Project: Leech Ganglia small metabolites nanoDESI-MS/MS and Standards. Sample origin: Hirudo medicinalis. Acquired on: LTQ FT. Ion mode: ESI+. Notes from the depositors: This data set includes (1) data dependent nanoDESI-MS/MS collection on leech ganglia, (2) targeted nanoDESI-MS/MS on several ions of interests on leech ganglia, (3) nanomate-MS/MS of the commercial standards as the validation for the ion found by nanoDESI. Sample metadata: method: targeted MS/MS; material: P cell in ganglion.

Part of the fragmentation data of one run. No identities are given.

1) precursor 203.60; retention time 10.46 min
strong (>30%): 184.95 174.92
medium (5-30%): 156.91 161.86 172.84 160.99 158.92 146.94 84.83 128.96 185.92 130.87 132.90 119.99 143.01 145.00
weak (<5%): 157.96 120.93 159.92 176.03 118.96 194.03 95.01 143.99 107.03 114.92 105.00 166.99 110.99 109.03 134.99

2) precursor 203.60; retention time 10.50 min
strong (>30%): 184.93 174.93 156.89
medium (5-30%): 161.85 160.97 172.85 158.90 146.93 128.90 84.87 130.87 186.00 133.05 119.98 144.97 157.90
weak (<5%): 142.95 159.98 176.03 121.04 119.01 143.96 194.05 94.98 114.92 187.09 167.03 129.92 182.48 107.04 191.31 173.89 104.97 188.96 203.99 135.00

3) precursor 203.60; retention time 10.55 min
strong (>30%): 184.94 174.92 156.89
medium (5-30%): 161.88 172.84 158.88 160.99 146.97 185.89 128.88 84.92 130.86 132.93 157.91 145.00 119.97 142.95 182.87 159.95
weak (<5%): 175.89 194.09 120.97 119.03 187.03 162.99 114.91 129.94 167.00 94.98 173.86 143.98 110.98 107.03 104.99 115.99 122.01

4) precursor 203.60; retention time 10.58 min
strong (>30%): 184.95 174.94
medium (5-30%): 156.90 172.91 160.97 161.87 158.99 146.93 84.84 128.89 119.99 185.91 130.94 132.94 142.94 176.02
weak (<5%): 157.93 144.93 118.96 159.95 121.05 107.00 110.88 143.92 94.95 194.05 167.03 187.06 114.95 129.94

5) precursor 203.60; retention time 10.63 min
strong (>30%): 184.94 174.93 156.90
medium (5-30%): 158.91 161.86 172.88 160.96 146.93 185.91 128.97 84.84 119.90 130.87 132.92 142.95 157.96
weak (<5%): 175.94 144.93 159.96 121.04 144.00 94.90 194.06 118.90 111.01 173.99 104.99 187.04 167.04 106.95 183.04 114.89 162.99

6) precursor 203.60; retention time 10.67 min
strong (>30%): 184.95 174.94
medium (5-30%): 156.91 161.88 160.98 158.91 172.87 146.95 84.91 185.89 128.95 119.89 130.94 132.90 157.94 175.90
weak (<5%): 143.00 144.87 194.16 121.04 119.02 159.98 187.04 110.89 167.03 107.00 144.02 103.93

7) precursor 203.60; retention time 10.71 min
strong (>30%): 184.94 174.94
medium (5-30%): 156.90 172.86 160.97 161.88 158.89 146.94 84.84 119.98 186.01 128.88 133.03 130.98 142.95 157.94
weak (<5%): 145.03 119.00 176.02 121.02 110.95 194.05 187.06 159.86 167.00 122.00 94.99 143.98 107.01 162.94 182.87 173.94

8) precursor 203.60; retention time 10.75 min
strong (>30%): 184.95 174.96
medium (5-30%): 156.90 172.93 161.88 158.98 160.97 147.03 119.99 186.01 84.84 128.93 130.88 132.99 143.00 176.06 157.91
weak (<5%): 145.00 118.98 121.01 160.00 110.96 167.06 104.99 182.94 106.96 94.99 187.05 99.93 109.04

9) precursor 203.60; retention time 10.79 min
strong (>30%): 184.97 174.94 156.88
medium (5-30%): 161.84 172.88 160.95 158.87 146.94 128.98 119.87 84.86 133.02 185.91 130.97 142.93 145.01 157.94
weak (<5%): 121.01 176.05 118.98 159.95 107.00 95.01 144.01 194.02 167.02 109.02 110.96 186.94 114.92 104.89

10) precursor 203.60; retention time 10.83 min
strong (>30%): 184.95 174.93
medium (5-30%): 156.89 161.86 172.88 160.94 158.90 146.94 84.89 128.97 186.02 119.96 132.93 130.95 142.95 157.99
weak (<5%): 175.94 159.96 145.00 121.02 118.91 110.94 187.09 106.90 95.06 143.99 104.96 162.88 100.93 121.98 103.96

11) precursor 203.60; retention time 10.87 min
strong (>30%): 184.96 174.93 156.89
medium (5-30%): 172.87 161.84 160.95 158.92 146.95 84.83 185.92 119.99 128.97 132.99 130.88 157.96 175.97 142.95 145.04 159.99
weak (<5%): 121.03 119.00 187.02 194.01 144.01 173.99 167.05 114.93 129.93 180.00 103.99 110.99 116.01

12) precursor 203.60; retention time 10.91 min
strong (>30%): 184.93 174.89 156.91
medium (5-30%): 161.85 172.83 158.90 160.96 146.93 128.86 185.89 133.00 130.85 84.90 157.97 142.95 120.01 144.92 120.94 159.91
weak (<5%): 194.19 143.99 176.03 119.02 167.12 114.89 173.91 94.99 129.98 162.94 183.07 103.99 106.96 104.96 187.02 182.52 109.04

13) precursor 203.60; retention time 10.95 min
strong (>30%): 184.94 174.91 156.89
medium (5-30%): 161.86 158.90 172.84 160.95 147.02 128.85 185.89 84.91 130.94 120.00 133.01 144.94 157.93 142.94 159.97
weak (<5%): 176.00 182.93 121.04 187.04 94.97 118.98 143.99 107.00 110.96 203.99 162.93 194.05 173.95 114.89 191.24 167.02 122.01

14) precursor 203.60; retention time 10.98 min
strong (>30%): 184.93 174.94
medium (5-30%): 156.88 161.86 160.94 158.91 172.88 146.93 186.00 84.85 128.89 119.92 133.02 130.88 142.93 157.97
weak (<5%): 144.89 175.99 94.98 121.03 118.91 182.49 159.98 193.95 173.92 167.00 144.01 114.89 187.08 106.98 104.98

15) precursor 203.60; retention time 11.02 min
strong (>30%): 184.94 174.95
medium (5-30%): 156.88 161.87 172.89 158.90 160.96 146.93 84.84 130.96 128.89 186.02 133.05 119.88
weak (<5%): 145.01 143.04 157.91 175.96 120.93 194.05 118.99 110.98 159.88 167.00 106.99 95.00 143.97 129.98 180.01

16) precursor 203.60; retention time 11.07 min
strong (>30%): 184.91 174.93
medium (5-30%): 156.91 172.88 161.89 158.91 160.98 146.93 185.97 84.92 128.87 119.99 130.96 132.93 157.97 176.03 145.00 143.01
weak (<5%): 159.90 119.02 121.04 186.97 143.96 193.98 104.01 111.00 167.02 173.91 94.97 114.94 122.01 162.97 106.94

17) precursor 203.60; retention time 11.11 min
strong (>30%): 184.95 174.92 156.89
medium (5-30%): 161.88 158.90 172.86 160.95 146.93 84.80 130.87 186.02 128.85 119.98 132.94 142.92 144.92 157.99
weak (<5%): 176.02 194.19 121.07 159.89 114.93 187.03 118.99 94.89 143.98 167.01 110.99 173.88 134.89 107.01 182.49 129.98 189.00 122.02

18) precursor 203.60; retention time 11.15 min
strong (>30%): 184.93 174.93 156.88
medium (5-30%): 161.87 158.90 160.99 172.84 146.94 130.87 128.96 84.92 132.93 185.92 120.00 157.96 142.91 144.99
weak (<5%): 159.99 176.01 193.98 119.01 121.03 106.90 134.98 114.93 143.96 182.56 167.03 94.97 173.90 187.01 129.93 162.96 110.97

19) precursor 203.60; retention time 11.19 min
strong (>30%): 184.94 174.94
medium (5-30%): 156.90 161.87 172.83 158.90 160.98 146.94 185.90 84.89 128.86 119.91 130.96 132.93 158.01 142.89 175.99 144.99
weak (<5%): 159.87 166.97 194.04 121.05 119.02 173.93 114.94 110.91 187.08 106.99 94.97 129.93 143.92 162.93 103.96 177.01

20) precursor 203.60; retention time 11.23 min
strong (>30%): 184.95 174.92
medium (5-30%): 156.88 161.86 172.86 158.88 160.96 146.94 185.91 119.96 128.82 84.85 130.85 144.92 157.91 133.00 175.97 143.02
weak (<5%): 159.86 121.02 183.05 194.05 173.97 166.99 187.04 118.98 162.91 107.01 94.98 103.97 114.86 110.92

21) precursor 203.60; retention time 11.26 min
strong (>30%): 184.94 174.92
medium (5-30%): 156.90 161.86 158.92 172.80 160.99 146.93 185.90 128.95 130.86 84.90 119.89 133.00 145.01 157.94
weak (<5%): 159.99 142.92 176.02 194.01 119.00 187.01 121.02 94.98 167.02 144.02 162.96 107.02 173.86 129.96 110.93 114.91

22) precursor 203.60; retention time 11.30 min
strong (>30%): 184.93 174.91 156.89
medium (5-30%): 161.84 172.83 158.89 160.98 146.95 84.84 185.89 130.94 128.87 120.00 157.97 144.92
weak (<5%): 143.03 132.93 194.05 175.91 114.92 159.98 187.06 129.91 121.02 143.91 182.44 119.01 162.96 183.06 107.00 103.95 135.00

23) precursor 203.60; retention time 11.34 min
strong (>30%): 184.94 174.94 156.87
medium (5-30%): 161.87 172.88 158.88 160.96 147.03 185.99 130.88 128.89 119.99 84.93 157.96 133.03 143.03 144.89 176.05
weak (<5%): 159.89 114.91 120.96 182.45 194.03 167.01 94.98 118.99 129.87 173.96 189.10 143.98 187.01 162.92 191.32

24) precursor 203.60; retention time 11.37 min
strong (>30%): 184.95 174.94
medium (5-30%): 156.89 172.92 158.89 161.87 160.95 146.96 84.82 119.98 186.01 128.91 130.86 142.91 132.95 158.02
weak (<5%): 175.95 145.00 121.02 110.95 118.99 159.97 187.06 173.93 114.92 107.02 94.98 129.97 99.92 167.02 103.96 116.92 115.96

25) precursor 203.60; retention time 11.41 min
strong (>30%): 184.93 174.94
medium (5-30%): 156.89 161.90 160.97 158.90 172.89 146.93 84.83 185.90 120.00 132.95 128.89 130.97 142.92 157.92 144.90
weak (<5%): 176.03 121.05 160.00 119.03 182.78 94.99 194.07 104.97 106.99 110.99 187.01 179.97 174.00 188.99

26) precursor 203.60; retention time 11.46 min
strong (>30%): 184.93 174.92
medium (5-30%): 156.91 161.87 172.87 158.89 160.96 146.92 185.89 84.81 119.98 128.90 130.96 133.01 157.94 142.97
weak (<5%): 175.95 144.98 159.94 110.96 121.06 114.94 119.01 94.95 143.98 167.02 174.04 183.02 162.99 122.02 103.96 129.95

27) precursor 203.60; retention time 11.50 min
strong (>30%): 184.93 174.91 156.90
medium (5-30%): 161.86 158.87 172.90 160.98 146.93 185.90 84.84 128.86 130.86 157.96 119.91 144.98 133.01 160.03 176.04
weak (<5%): 143.01 121.02 143.94 187.04 193.96 173.91 114.92 166.97 182.94 119.03 110.95 129.99 177.00 106.96 94.97

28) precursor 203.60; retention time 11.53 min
strong (>30%): 184.93 174.92 156.90
medium (5-30%): 161.85 158.91 172.86 160.96 146.93 186.01 128.84 84.90 130.97 133.01 119.99 157.96 142.91 144.96
weak (<5%): 175.97 159.96 119.01 120.97 167.05 143.96 194.01 114.83 104.95 173.91 106.99 162.95 187.03 182.53 94.86 129.91

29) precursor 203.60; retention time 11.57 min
strong (>30%): 184.94 174.93
medium (5-30%): 156.89 161.88 158.89 172.87 160.95 146.94 185.89 119.99 130.90 84.84 128.97 132.96 142.93 157.95
weak (<5%): 144.92 159.99 193.98 176.02 121.04 94.91 118.98 114.91 106.98 167.04 180.08 162.96 129.96 174.07 187.07 143.92 110.94 104.98

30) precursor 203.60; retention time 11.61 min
strong (>30%): 184.93 174.93 156.92
medium (5-30%): 161.88 172.85 158.92 160.97 147.03 185.90 84.82 128.87 130.97 119.90 132.99 143.00 157.97 144.99
weak (<5%): 121.06 175.99 194.16 159.98 118.99 106.90 94.97 110.99 173.85 114.92 182.60 134.98 143.98 167.03 187.01

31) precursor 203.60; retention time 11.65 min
strong (>30%): 184.94 174.93
medium (5-30%): 156.90 161.86 172.88 158.88 160.96 146.91 128.87 84.83 185.89 120.00 130.97 157.97 133.04 143.01
weak (<5%): 145.00 175.98 159.97 119.02 130.01 121.02 94.95 194.05 173.86 187.04 114.91 104.97 162.93 135.00 110.97 143.98 106.99

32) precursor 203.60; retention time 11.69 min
strong (>30%): 184.95 174.94 156.88
medium (5-30%): 161.86 172.90 160.94 158.89 146.96 84.92 119.98 128.89 186.02 133.04 131.00 175.96 157.92 143.04
weak (<5%): 121.03 144.93 118.98 110.96 107.02 95.00 159.96 167.01 143.96 187.05 174.01 123.00 182.46 194.08

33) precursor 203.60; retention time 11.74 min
strong (>30%): 184.93 174.94 156.91
medium (5-30%): 172.88 161.88 160.98 146.95 158.92 119.90 84.83 185.90 128.93 157.96 142.99 176.05 133.03 130.95
weak (<5%): 144.96 159.99 121.04 174.05 187.01 119.02 111.00 104.94 143.99 162.83 104.00 129.94 106.99 141.94 122.05

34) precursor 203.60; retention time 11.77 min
strong (>30%): 184.93 174.94
medium (5-30%): 156.90 172.88 160.98 146.95 161.91 158.91 84.83 119.96 185.92 128.97 132.94 142.93 157.98 175.94 130.96 144.93
weak (<5%): 119.01 160.01 121.04 94.98 110.98 166.97 187.05 107.01 173.95 144.03 100.95 135.04 105.01 121.99

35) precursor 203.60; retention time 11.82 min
strong (>30%): 184.97 174.92 156.91
medium (5-30%): 161.85 172.86 158.87 160.95 147.07 84.84 185.93 119.95 132.99 128.87 130.94 144.94 157.94 142.95 175.91
weak (<5%): 159.97 121.03 119.02 182.79 94.94 111.00 187.08 143.99 107.03 104.99 114.86 167.03 173.93 121.98 109.05

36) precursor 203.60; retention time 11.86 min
strong (>30%): 184.93 174.94 156.90
medium (5-30%): 172.89 161.89 158.92 160.95 146.94 84.85 186.00 119.92 128.89 158.05 142.91 133.02 130.86 176.05
weak (<5%): 121.06 144.98 159.96 119.02 186.97 182.90 162.98 166.95 115.99 103.95 110.94 100.95 94.99 106.99 143.99 104.99 173.92 116.92

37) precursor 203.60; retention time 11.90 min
strong (>30%): 184.94 174.95 156.90
medium (5-30%): 160.97 161.89 172.99 158.89 146.92 84.91 119.98 128.99 185.93 132.92 130.98 142.93 157.92 175.94 121.00
weak (<5%): 145.01 107.02 159.88 119.01 143.98 94.96 187.01 110.97 109.04 167.04 105.04 114.91 116.93 103.95 162.98 174.03 121.99 135.02

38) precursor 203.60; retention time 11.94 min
strong (>30%): 184.95 174.96
medium (5-30%): 156.89 172.92 146.95 161.88 160.96 158.89 84.85 119.87 128.88 185.92 133.03 130.88 142.92 144.99
weak (<5%): 157.94 176.08 159.90 121.02 119.03 106.98 94.95 110.93 167.02 109.01 187.04 144.02 69.92 194.00 105.05 100.96

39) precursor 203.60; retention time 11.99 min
strong (>30%): 184.94 174.94 156.89
medium (5-30%): 161.89 172.90 160.97 158.90 146.88 84.94 119.97 185.95 157.93 176.03 128.85 132.95 130.84 142.92
weak (<5%): 144.99 159.98 121.01 119.01 162.91 110.94 103.96 194.06 106.99 182.96 173.99 187.06 143.95 122.00 114.87 194.83

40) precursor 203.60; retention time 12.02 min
strong (>30%): 184.93 174.93 156.91
medium (5-30%): 161.87 172.84 158.91 160.98 146.91 84.84 128.88 185.89 119.92 130.97 132.93 142.98 157.93
weak (<5%): 144.90 160.02 120.94 176.01 182.82 119.01 114.92 107.01 104.97 111.00 194.00 167.00 186.96 94.97 143.88 129.99
